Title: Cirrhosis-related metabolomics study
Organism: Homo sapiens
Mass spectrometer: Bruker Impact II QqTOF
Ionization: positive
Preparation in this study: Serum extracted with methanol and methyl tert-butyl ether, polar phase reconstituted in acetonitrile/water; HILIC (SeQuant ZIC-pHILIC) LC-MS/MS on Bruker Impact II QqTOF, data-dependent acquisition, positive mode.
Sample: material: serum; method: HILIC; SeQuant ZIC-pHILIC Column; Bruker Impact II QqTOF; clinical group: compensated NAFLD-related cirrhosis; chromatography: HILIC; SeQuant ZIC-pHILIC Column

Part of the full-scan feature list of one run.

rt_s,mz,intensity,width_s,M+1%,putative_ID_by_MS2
123,295.233,3.0e3,12,-,
123,736.015,2.9e3,12,-,
123,442.329,2.9e3,18,-,
123,931.652,2.9e3,12,-,
123,607.104,2.8e3,18,84,
123,435.318,2.8e3,15,-,
123,553.734,2.8e3,15,-,
123,882.611,2.7e3,18,-,
126,604.433,1.1e4,18,39,
126,648.459,1.0e4,20,34,
126,336.333,1.0e4,18,-,
126,692.487,8.4e3,20,46,
126,736.516,6.6e3,20,44,
126,780.541,5.7e3,26,-,
126,612.435,4.4e3,23,66,
126,593.090,4.1e3,18,91,
126,578.414,4.0e3,23,72,
126,487.343,3.8e3,21,-,
126,661.136,3.8e3,26,-,
126,539.438,3.8e3,35,-,
126,646.793,3.7e3,18,91,
126,704.837,3.5e3,15,104,
126,651.131,3.4e3,18,107,
126,655.802,3.1e3,18,98,
126,733.855,3.1e3,24,86,
126,450.324,3.0e3,20,-,
126,443.316,2.9e3,21,-,
126,559.068,2.9e3,18,-,
126,707.507,2.9e3,41,-,
126,617.771,2.9e3,18,-,
126,709.503,2.9e3,44,127,
126,689.825,2.7e3,18,-,
129,445.287,1.9e4,21,28,
129,458.338,1.3e4,18,24,
129,502.365,1.3e4,18,28,
129,590.418,1.2e4,18,32,
129,546.392,1.2e4,18,27,
129,414.313,9.3e3,18,-,
129,634.444,8.2e3,21,46,
129,678.473,7.3e3,21,-,
129,309.234,6.5e3,15,-,
129,219.128,5.8e3,15,-,
129,722.502,5.2e3,24,-,
129,656.465,5.0e3,23,67,
129,675.813,3.8e3,23,97,
129,766.530,3.8e3,24,65,
129,680.817,3.8e3,23,84,
129,690.821,3.7e3,24,-,
129,719.177,3.7e3,21,-,
129,816.576,3.5e3,26,-,
129,695.160,3.5e3,29,116,
129,699.829,3.3e3,23,86,
129,685.153,3.3e3,21,144,
129,748.861,3.3e3,18,96,
129,729.183,3.3e3,24,144,
129,714.840,3.1e3,26,103,
129,465.329,3.0e3,15,-,
129,767.878,3.0e3,21,107,
129,772.882,3.0e3,12,87,
129,763.205,3.0e3,24,-,
129,753.200,2.9e3,18,130,
129,782.554,2.8e3,24,84,
129,758.206,2.8e3,18,144,
132,462.313,2.4e4,21,37,
132,444.324,1.6e4,18,22,
132,400.297,1.6e4,18,25,
132,488.350,1.5e4,21,29,
132,251.191,1.3e4,18,-,
132,532.377,1.3e4,18,26,
132,576.403,8.7e3,21,36,
132,620.430,7.4e3,18,-,
132,448.298,5.6e3,21,-,
132,664.459,5.2e3,21,-,
132,339.244,4.9e3,15,-,
132,431.270,4.4e3,18,-,
132,802.568,3.6e3,33,-,
132,719.840,3.6e3,21,78,
132,686.486,3.5e3,33,-,
132,661.799,3.2e3,21,-,
132,255.165,3.2e3,15,-,
132,743.858,3.0e3,27,107,
132,777.883,2.9e3,21,87,
135,228.201,2.2e4,21,19,
135,434.282,2.0e4,21,26,
135,356.271,9.7e3,18,-,
135,417.255,9.1e3,21,27,
135,518.360,8.0e3,18,-,
135,562.389,5.8e3,18,-,
135,500.357,4.3e3,18,-,
135,606.416,4.2e3,21,-,
135,739.188,3.3e3,24,99,
135,456.325,3.3e3,18,-,
138,386.281,1.9e4,18,22,
138,430.308,1.6e4,18,25,
138,342.255,1.4e4,15,22,
138,420.266,1.3e4,21,27,
138,281.202,1.2e4,15,-,
138,474.334,1.2e4,18,26,
138,325.226,1.2e4,21,26,
138,237.175,1.0e4,15,-,
138,676.465,6.3e3,18,-,
138,317.217,5.7e3,24,-,
138,337.244,5.4e3,18,-,
138,214.185,5.4e3,18,-,
138,744.526,3.7e3,44,-,
138,359.228,3.0e3,21,-,
141,403.240,1.2e4,18,26,
141,335.228,1.2e4,24,27,
141,301.222,8.8e3,18,24,
141,319.233,5.0e3,18,-,
141,200.170,4.5e3,18,-,
141,504.344,4.3e3,18,-,
141,257.181,3.9e3,24,-,
141,548.371,3.1e3,21,-,
144,389.224,1.5e4,18,22,
144,328.239,1.4e4,15,22,
144,372.266,1.3e4,18,19,
144,406.250,1.3e4,18,24,
144,416.292,9.8e3,18,22,
144,311.213,8.9e3,15,-,
144,247.160,7.7e3,15,-,
144,229.149,7.3e3,24,-,
144,460.319,6.7e3,18,-,
144,618.417,6.0e3,15,33,
144,486.336,5.6e3,18,-,
144,706.472,5.1e3,12,-,
144,227.133,3.9e3,21,-,
144,442.309,3.9e3,24,-,
144,603.418,3.3e3,12,-,
144,173.122,3.1e3,41,-,
144,398.282,3.1e3,12,-,
146,267.186,1.7e4,18,18,
146,223.159,1.6e4,15,-,
146,193.148,1.1e4,15,-,
146,392.235,7.8e3,18,27,
146,375.209,5.9e3,15,-,
146,284.213,4.2e3,15,-,
146,750.499,4.0e3,15,-,
146,155.111,3.5e3,36,-,
146,191.112,3.0e3,15,-,
146,165.096,3.0e3,21,-,
146,117.095,2.8e3,27,-,
149,516.347,7.3e3,15,36,
149,172.138,6.9e3,18,-,
149,560.373,6.9e3,15,-,
149,472.320,6.7e3,18,-,
149,604.401,5.9e3,15,-,
149,428.293,5.3e3,18,-,
149,402.276,5.1e3,15,-,
149,648.426,5.1e3,15,-,
149,692.454,4.5e3,15,-,
149,384.266,3.0e3,12,-,
152,564.367,1.5e4,18,30,
152,233.144,1.4e4,15,-,
152,608.393,1.3e4,21,31,
152,696.446,1.1e4,18,33,
152,652.420,1.1e4,21,35,
152,458.303,7.9e3,15,24,
152,414.277,7.6e3,12,-,
152,740.474,7.3e3,21,41,
152,314.224,7.0e3,15,-,
152,358.250,6.8e3,15,-,
152,215.133,6.6e3,15,-,
152,423.282,6.0e3,24,45,
152,502.331,6.0e3,15,-,
152,546.357,5.7e3,12,-,C24H52NO12+
152,401.269,5.6e3,21,39,
152,297.198,5.1e3,15,-,
152,467.310,5.0e3,27,59,
152,590.384,4.7e3,12,-,
152,361.192,4.0e3,15,-,
152,784.499,3.9e3,21,-,
152,378.219,3.8e3,18,-,
152,379.256,3.7e3,24,-,
152,634.413,3.5e3,18,-,
152,445.797,3.2e3,21,-,
155,476.314,1.7e4,15,28,
155,520.341,1.5e4,18,30,
155,253.171,1.3e4,15,-,
155,461.282,5.0e3,21,-,
155,904.603,5.0e3,44,54,
155,370.252,4.4e3,12,-,
155,270.197,3.4e3,12,-,
155,511.337,3.2e3,24,46,
155,533.349,3.0e3,24,-,
155,177.096,2.7e3,12,-,
158,432.287,1.6e4,18,26,
158,179.133,8.4e3,15,-,
158,400.261,5.9e3,15,-,
158,507.235,5.0e3,24,-,
158,489.322,4.9e3,24,49,
158,488.315,4.5e3,15,-,
158,356.235,4.0e3,12,35,
158,532.342,3.3e3,15,-,
158,204.128,3.0e3,15,-,
161,209.143,1.8e4,15,9,
161,388.261,1.5e4,18,20,
161,195.093,9.4e3,18,-,
161,219.128,7.8e3,15,-,
161,201.117,7.2e3,18,-,
161,216.165,6.9e3,15,-,
161,157.090,4.0e3,18,-,
161,422.246,3.9e3,15,-,
161,295.181,3.7e3,9,-,
161,216.201,3.4e3,12,-,
164,344.234,1.4e4,15,21,
164,300.208,1.3e4,15,19,
164,283.181,9.4e3,15,-,
164,270.095,4.3e3,21,-,
164,386.244,3.3e3,18,-,
164,361.230,3.1e3,18,-,
164,243.129,3.0e3,15,-,
164,423.176,2.9e3,21,-,
164,430.271,2.9e3,15,-,
167,244.196,1.3e4,12,14,
167,226.186,1.3e4,12,-,
167,342.219,3.5e3,15,-,
167,341.218,2.8e3,38,-,
167,223.102,2.8e3,12,-,
170,239.155,4.1e4,15,13,
170,256.181,8.6e3,15,-,
170,173.086,4.2e3,20,-,
170,151.080,3.8e3,15,-,
170,396.280,3.8e3,15,-,
173,187.102,1.4e4,17,11,
173,205.112,7.3e3,12,-,
173,375.222,4.7e3,17,-,
173,169.091,4.1e3,17,-,
173,185.122,3.6e3,15,-,
173,372.281,3.1e3,17,-,
176,165.117,1.2e4,15,-,
176,133.090,5.5e3,17,-,
176,353.237,4.8e3,26,29,
176,273.176,4.1e3,12,-,
176,114.070,3.1e3,139,-,
179,195.128,1.0e5,15,9,
179,89.063,5.6e3,15,-,
179,212.155,4.1e3,15,-,
182,184.138,7.6e3,12,-,
182,202.149,6.5e3,12,-,
182,388.275,5.0e3,15,28,
182,301.125,4.3e3,23,-,
185,351.223,2.1e4,20,24,
185,114.095,1.9e4,18,7,
185,315.202,1.4e4,20,25,
185,333.212,4.0e3,20,-,
188,198.154,3.8e3,12,-,
188,132.106,3.8e3,20,-,
188,369.233,3.2e3,20,-,
191,182.086,9.7e3,17,14,
193,192.110,6.0e3,14,-,
193,171.106,4.2e3,23,-,
193,410.334,3.4e3,29,32,
193,128.111,3.3e3,14,-,
193,153.095,2.8e3,44,-,
196,641.356,5.1e3,29,44,
199,439.171,4.9e3,53,32,
202,168.128,4.6e3,15,-,
205,185.133,2.2e5,18,10,
205,151.101,4.1e4,15,6,
205,126.095,1.9e4,18,10,
205,125.111,9.0e3,18,-,
205,143.122,5.2e3,18,-,
205,89.063,4.8e3,15,-,
208,333.151,2.2e4,32,25,
214,100.079,3.6e5,12,6,
214,199.149,3.1e4,12,14,
214,331.102,5.6e3,15,-,
217,238.095,1.1e4,36,16,
220,581.248,4.0e3,41,-,
223,262.044,7.3e3,74,12,
223,118.090,5.4e3,15,-,
226,582.254,3.5e3,77,-,
229,792.194,4.1e3,30,47,
232,152.075,7.6e5,15,9,
232,110.064,1.5e4,15,-,
232,301.125,9.6e3,12,-,
232,151.067,5.1e3,18,-,
232,303.139,4.4e3,12,-,
232,745.154,3.4e3,33,41,
232,777.188,3.2e3,30,-,
232,279.071,2.9e3,68,-,
235,762.182,8.6e3,33,45,
235,266.087,7.9e3,30,14,
235,169.102,3.0e3,27,-,
238,232.033,5.8e4,36,11,
238,249.060,2.9e4,36,12,
244,181.077,5.6e4,21,-,
244,248.028,5.7e3,21,-,
244,265.055,4.8e3,18,-,
244,118.090,4.5e3,15,-,
244,170.122,3.7e3,21,-,
247,412.099,5.7e3,15,23,
256,133.056,4.8e3,21,-,
259,134.064,3.6e4,18,10,
259,155.086,1.4e4,24,10,
259,151.091,9.5e3,15,-,
259,232.160,5.7e3,24,-,
259,128.075,5.5e3,24,-,
261,450.328,1.3e4,18,29,
261,237.139,3.8e3,21,-,
261,459.257,3.3e3,62,-,
261,467.355,2.9e3,21,-,
264,183.117,1.8e4,9,-,
264,189.117,1.5e4,41,-,
264,171.106,9.2e3,41,-,
264,206.144,7.4e3,12,-,
264,584.266,3.8e3,65,-,
264,204.110,3.5e3,9,-,
264,476.285,3.3e3,83,-,
267,703.583,4.0e3,12,33,
271,524.379,1.9e5,21,27,
271,522.363,9.6e4,30,30,
271,544.347,2.5e4,21,35,
271,150.063,1.2e4,12,-,
271,86.063,8.8e3,12,-,
271,546.361,8.6e3,21,39,
271,568.348,8.6e3,15,36,
271,480.352,7.0e3,18,26,
271,570.362,4.0e3,15,-,
271,550.394,2.9e3,15,-,
274,520.347,1.9e4,38,33,
274,510.363,1.1e4,38,35,
274,153.070,7.0e3,50,-,
276,496.347,3.9e5,41,26,
279,991.684,2.9e4,32,55,
279,494.331,6.9e3,50,30,
282,130.069,3.7e3,20,-,
282,176.075,3.5e3,15,-,
288,185.086,5.0e3,20,-,
288,906.593,3.1e3,56,-,
291,583.263,9.8e3,65,-,
291,203.097,7.4e3,20,-,
297,223.123,4.1e3,17,-,
309,539.119,2.8e3,32,-,
314,173.122,3.2e3,29,-,
314,190.055,3.2e3,18,-,
320,450.328,1.9e4,21,28,
320,155.111,4.7e3,27,-,
320,432.318,4.4e3,24,30,
323,945.664,1.4e4,21,65,
323,899.645,6.0e3,18,71,
323,467.355,4.4e3,21,-,
323,973.693,4.3e3,21,59,
323,301.124,3.0e3,21,-,
326,243.140,3.2e4,12,15,
326,692.456,6.5e3,12,-,
326,782.564,3.7e3,21,60,
326,750.440,3.5e3,12,-,
329,758.577,4.2e3,21,56,
329,806.572,3.1e3,30,75,
329,809.574,2.9e3,33,-,
332,146.085,7.9e3,18,-,
338,991.682,2.5e5,15,52,
338,524.379,1.8e5,91,27,
338,522.363,1.2e5,78,27,
338,265.124,2.4e4,9,-,
338,544.348,2.0e4,52,35,
338,989.666,1.1e4,15,57,
338,546.362,7.3e3,72,-,
338,480.352,7.0e3,89,31,
338,1003.711,5.5e3,15,52,
338,568.348,5.4e3,58,35,
338,130.054,3.4e3,21,-,
341,496.347,1.1e6,69,24,
341,520.347,2.9e4,66,32,
341,494.332,1.7e4,66,31,
341,510.363,1.5e4,89,-,
341,468.316,1.2e4,44,24,
341,508.384,8.1e3,97,-,
341,961.659,7.0e3,12,58,
341,978.680,4.3e3,18,-,
344,482.332,1.4e4,46,40,
344,466.326,5.5e3,12,40,
344,560.343,4.8e3,32,32,
344,480.316,4.7e3,23,-,
344,483.371,3.5e3,91,29,
344,949.637,2.9e3,18,-,
344,536.343,2.8e3,29,-,
347,454.300,1.3e4,38,24,
347,930.593,5.1e3,57,60,
347,954.595,4.7e3,55,55,
350,906.594,7.3e3,60,56,
350,932.609,5.6e3,52,55,
353,511.367,4.4e3,89,-,
356,646.424,4.2e3,15,37,
359,313.092,1.1e4,17,14,
359,393.247,7.4e3,88,-,
359,435.258,5.6e3,85,-,
362,437.273,5.1e3,85,25,
367,411.258,6.4e3,85,22,
370,602.361,3.2e3,31,38,
373,459.258,4.9e3,91,-,
376,428.284,7.0e3,83,-,
376,476.285,5.6e3,85,-,
376,452.284,5.4e3,83,-,
376,417.247,2.9e3,85,31,
381,151.066,3.1e3,11,-,
387,120.069,5.3e3,25,9,
395,482.367,9.5e3,94,-,
